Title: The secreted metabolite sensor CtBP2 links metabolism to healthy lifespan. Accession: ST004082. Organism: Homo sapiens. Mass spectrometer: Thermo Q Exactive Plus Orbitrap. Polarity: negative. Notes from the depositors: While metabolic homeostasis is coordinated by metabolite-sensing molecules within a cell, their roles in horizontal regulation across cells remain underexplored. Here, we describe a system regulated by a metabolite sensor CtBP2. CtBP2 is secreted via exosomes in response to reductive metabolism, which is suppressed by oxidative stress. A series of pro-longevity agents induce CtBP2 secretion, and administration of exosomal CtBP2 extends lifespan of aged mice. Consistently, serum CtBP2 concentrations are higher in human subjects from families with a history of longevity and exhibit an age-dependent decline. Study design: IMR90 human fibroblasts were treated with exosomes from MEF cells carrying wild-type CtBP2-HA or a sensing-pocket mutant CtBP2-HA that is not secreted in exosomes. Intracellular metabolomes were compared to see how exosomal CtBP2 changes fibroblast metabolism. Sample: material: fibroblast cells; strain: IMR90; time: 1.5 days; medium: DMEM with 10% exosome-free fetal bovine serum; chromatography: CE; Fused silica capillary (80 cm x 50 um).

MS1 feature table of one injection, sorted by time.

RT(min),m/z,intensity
6.86,461.112,5.0e4
6.86,258.075,4.5e4
6.86,548.190,4.4e4
6.86,829.233,4.0e4
6.86,559.089,3.4e4
6.86,644.178,3.0e4
6.86,927.210,2.8e4
6.86,610.191,2.7e4
6.86,521.133,2.5e4
6.86,742.155,2.4e4
6.86,152.012,1.5e4
6.86,925.221,1.4e4
6.86,1012.300,1.4e4
6.86,95.962,1.2e4
6.86,793.257,1.1e4
6.86,731.256,1.1e4
6.86,270.065,8.4e3
6.86,737.699,7.7e3
6.86,695.155,7.4e3
6.86,704.199,6.1e3
6.86,785.694,5.8e3
6.86,96.971,5.2e3
6.86,740.166,5.0e3
6.86,884.667,4.6e3
6.87,425.146,2.5e5
6.87,338.068,1.6e4
6.87,791.278,1.3e4
6.87,365.124,1.3e4
6.87,1025.188,1.1e4
6.87,827.244,9.0e3
6.87,539.089,5.4e3
6.87,541.078,5.2e3
6.87,183.062,4.7e3
6.87,683.008,4.5e3
6.88,96.968,5.6e3
6.88,701.599,5.0e3
6.89,256.094,6.3e3
6.89,682.211,5.9e3
6.90,401.169,3.4e4
6.90,499.146,2.3e4
